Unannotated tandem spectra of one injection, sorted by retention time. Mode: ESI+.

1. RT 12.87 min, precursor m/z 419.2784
135.0043:15 137.0609:17 195.0990:16 220.0405:16 229.1132:18 279.1714:18 291.2227:17 293.1432:20 307.1829:16 317.1895:18 329.2201:16 417.2482:29 417.2793:29 419.2754:100

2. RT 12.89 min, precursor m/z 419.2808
158.9652:97 191.1383:47 200.1463:51 213.0235:54 213.1128:46 289.2200:45 293.1360:66 333.1972:44 345.1905:52 373.3121:51 401.3079:68 402.2897:44 417.1494:49 417.2511:100

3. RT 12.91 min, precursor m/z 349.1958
133.1075:79 137.9780:85 139.0555:88 155.0688:94 161.1398:90 163.1368:83 175.0769:92 183.0632:81 191.0693:87 221.8507:87 238.0187:79 289.2264:77 293.1286:100 303.1944:77

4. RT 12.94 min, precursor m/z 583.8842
149.1362:23 166.0579:23 226.9512:100 234.1167:21 242.9290:29 254.2859:35 255.2969:24 268.3003:28 282.3130:78 326.3117:24 449.2338:26 467.3927:21 581.3548:31 582.3550:22

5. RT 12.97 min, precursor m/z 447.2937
123.0434:10 205.0470:9 243.9322:10 291.3017:10 387.2617:9 399.2393:14 425.2929:9 431.3191:10 444.3215:13 445.2837:17 445.3263:30 445.3675:18 445.4244:9 447.2908:100

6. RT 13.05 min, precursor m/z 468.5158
116.0534:15 172.1194:15 185.1241:10 216.9216:10 226.2553:11 240.2647:21 248.8963:9 255.2858:8 403.2357:10 404.4048:9 450.4999:10 466.2953:10 466.4978:19 468.5125:100

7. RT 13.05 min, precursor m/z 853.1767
123.0941:40 169.1627:45 174.9030:41 226.9539:51 227.9513:39 246.2470:43 347.1848:76 395.2912:40 430.9184:49 447.9057:64 710.9246:40 789.5017:39 851.5768:46 853.1777:100

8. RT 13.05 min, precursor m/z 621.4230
158.9650:40 216.9236:38 226.9509:62 269.2508:23 279.1541:23 360.9974:30 416.3998:26 558.8453:23 559.4335:24 618.1067:28 618.4680:26 619.3845:59 619.4498:28 621.4150:100

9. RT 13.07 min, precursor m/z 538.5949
158.9619:4 226.9503:3 254.2834:3 268.3050:3 270.3179:3 282.3173:14 283.3182:5 286.3101:5 495.2697:3 520.5798:8 521.5836:5 535.2783:2 536.6131:25 538.5923:100

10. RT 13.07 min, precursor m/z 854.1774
226.9536:100 255.0160:22 344.2000:22 349.1601:23 430.9191:31 447.8909:72 448.8672:22 449.1034:22 500.9076:21 566.8876:22 593.4250:26 698.8146:25 766.5810:24 854.1664:57

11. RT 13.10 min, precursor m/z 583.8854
158.9640:34 226.9505:100 227.9494:32 242.9278:39 243.9427:40 291.2139:25 313.9314:30 420.2887:27 430.9090:31 522.5917:41 537.5886:28 581.6419:36 582.3460:29 583.8912:56

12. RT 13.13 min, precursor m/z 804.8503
115.0872:30 147.0919:24 158.9727:25 226.9553:100 268.2266:25 270.9848:41 290.9654:23 295.1460:41 330.0833:27 362.9260:37 370.8507:29 464.9278:23 469.8530:23 702.8629:28

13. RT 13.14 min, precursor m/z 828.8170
226.9507:100 242.9250:18 299.0604:26 352.8950:23 354.8977:26 362.9263:82 415.0733:21 420.8871:52 422.8828:25 430.9164:32 488.8598:26 513.1104:17 523.6232:22 556.8724:23

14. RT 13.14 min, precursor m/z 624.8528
135.0071:12 158.9644:30 174.9348:11 216.9230:77 226.9514:100 227.9589:11 280.1930:11 352.8972:13 354.8940:14 409.2632:11 430.9141:15 621.4216:15 622.4238:16 622.6583:13

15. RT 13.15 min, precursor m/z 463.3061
107.0878:25 124.9361:25 158.9639:25 205.0812:26 226.9520:56 262.9914:24 351.2029:27 371.2265:23 427.7428:23 447.3924:28 460.2476:23 461.3331:32 461.3687:23 463.3034:100

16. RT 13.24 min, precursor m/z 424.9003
180.1110:16 200.8789:16 220.9348:100 220.9628:18 224.0351:17 271.2045:17 288.9210:74 310.2355:19 319.1859:16 339.8932:16 353.8824:17 409.2468:16 423.1834:21 423.2185:23

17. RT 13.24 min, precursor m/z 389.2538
103.9557:28 135.0388:28 150.0223:35 150.0979:31 188.9295:30 192.1080:29 202.0485:35 269.2774:33 277.1132:30 324.1655:31 330.9157:36 331.1483:33 387.1823:30 389.2538:100

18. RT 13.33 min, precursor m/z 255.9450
125.9905:45 138.0295:41 140.9172:100 143.9491:40 143.9993:41 158.9281:64 170.9285:64 184.9050:42 186.9159:79 213.9451:48 214.9187:58 220.8618:41 229.0648:42 232.9328:41

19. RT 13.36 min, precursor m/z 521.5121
185.0919:61 393.0947:66 406.1604:84 420.5084:57 442.4895:61 451.4890:57 452.8185:60 457.1998:56 457.4850:65 480.4824:66 481.4951:60 489.4831:61 498.4938:99 507.4973:100

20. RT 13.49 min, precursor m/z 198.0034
107.0019:40 112.9515:26 115.9816:29 117.9350:32 120.9537:52 122.9491:53 126.9665:26 139.9655:28 140.9591:100 146.9424:31 156.9630:62 158.9695:52 174.9799:26 180.9241:29

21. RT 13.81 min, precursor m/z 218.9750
124.9360:24 128.0586:30 134.9416:28 136.9220:100 137.0630:33 138.9194:25 154.9448:24 157.0728:41 164.9901:33 171.9544:36 172.9450:29 176.9384:65 186.9348:32 200.0925:25

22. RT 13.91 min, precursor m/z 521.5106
301.8408:39 395.4878:41 404.4867:36 424.4763:36 428.7763:37 441.4969:41 442.4872:36 451.4871:100 480.4775:42 489.4807:37 496.8129:38 498.4995:39 507.5005:42 507.6155:38

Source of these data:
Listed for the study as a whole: Acropora, Porites
Acquired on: maXis
Sample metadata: extract: 70% methanol; setting: Flint island; method: maXis qTOF positive mode; transect sample: B; material: coral or algae tissue disc
Study: Southern Line Islands Coral Interactions metabolome
Accession: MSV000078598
